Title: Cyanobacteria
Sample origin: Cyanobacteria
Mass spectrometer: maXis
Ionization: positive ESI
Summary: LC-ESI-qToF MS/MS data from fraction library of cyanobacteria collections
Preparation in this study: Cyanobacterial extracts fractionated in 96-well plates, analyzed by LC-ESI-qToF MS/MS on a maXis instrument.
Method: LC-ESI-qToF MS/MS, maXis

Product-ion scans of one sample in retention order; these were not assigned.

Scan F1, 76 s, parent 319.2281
strong (>30%): 162.9735 180.9832 240.9877
medium (5-30%): 97.9908 161.9655 164.9706 165.9692 188.1163 198.9982 204.0150 224.9609 242.9802 300.9512 305.7349

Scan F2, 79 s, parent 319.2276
strong (>30%): 162.9746 240.9881
medium (5-30%): 129.0886 163.0134 163.9731 180.9877 181.9922 209.1153 209.9825 240.2301 241.9934 260.8864 282.0133 310.8651

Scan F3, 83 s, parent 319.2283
strong (>30%): 162.9731 240.9861
medium (5-30%): 151.9699 164.9655 179.1011 180.9823 182.0054 198.9925 208.0516 258.9996 266.1687 276.9556 296.9112 319.2236

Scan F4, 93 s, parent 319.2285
strong (>30%): 162.9724 240.9873
medium (5-30%): 147.9484 162.0109 163.9777 164.9687 167.9261 180.9222 180.9850 238.8836 241.9904 245.8958 250.8895 317.2008

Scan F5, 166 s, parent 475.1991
strong (>30%): 278.1201 457.1818 458.1846
medium (5-30%): 112.0203 168.0475 180.0491 242.0960 259.1276 260.1133 261.1178 277.1324 279.1218 296.1414 459.1730

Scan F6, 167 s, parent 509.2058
strong (>30%): 171.1150 180.0677 288.1280 330.1350 370.2047 450.1581 451.1666 495.1479
medium (5-30%): 91.0529 271.1015 372.1743 414.1765 429.1894 467.1902

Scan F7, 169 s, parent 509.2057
strong (>30%): 180.0678 330.1372 509.1989
medium (5-30%): 191.1407 271.1020 288.1230 331.1417 370.2053 450.1638 467.1916 468.1870 472.2612 507.2347 507.2726

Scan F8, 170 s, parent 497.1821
strong (>30%): 202.0497 479.1620 480.1676
medium (5-30%): 153.0636 203.0551 204.0459 300.1057 317.1294 318.1161 319.1171 481.1617 494.2092 494.2621 495.2235

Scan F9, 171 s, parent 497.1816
strong (>30%): 202.0483 497.1758
medium (5-30%): 317.1320 318.1121 479.1647 480.1693 495.1744 495.2323
weak (<5%): 185.0214 299.1199 300.1070 313.1852 320.1091 381.1180

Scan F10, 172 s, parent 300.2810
strong (>30%): 116.0677 140.1416 147.0420 162.9700 170.0737 171.1187 180.9785 184.9683 220.1106 222.0626 257.2438 258.0457 282.1191 298.1553

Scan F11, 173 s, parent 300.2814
strong (>30%): 300.2779
medium (5-30%): 140.1415 180.0666 263.7338 298.1382
weak (<5%): 164.0618 224.0872 231.0797 239.2331 259.1082 262.1478 266.1232 275.2615 280.1530

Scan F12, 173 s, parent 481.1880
strong (>30%): 443.1391 479.1986
medium (5-30%): 180.0657 288.1910 405.1659 415.2039 416.2126 442.1537 460.1497 461.1554 462.1494 478.1628 479.2640 481.1851
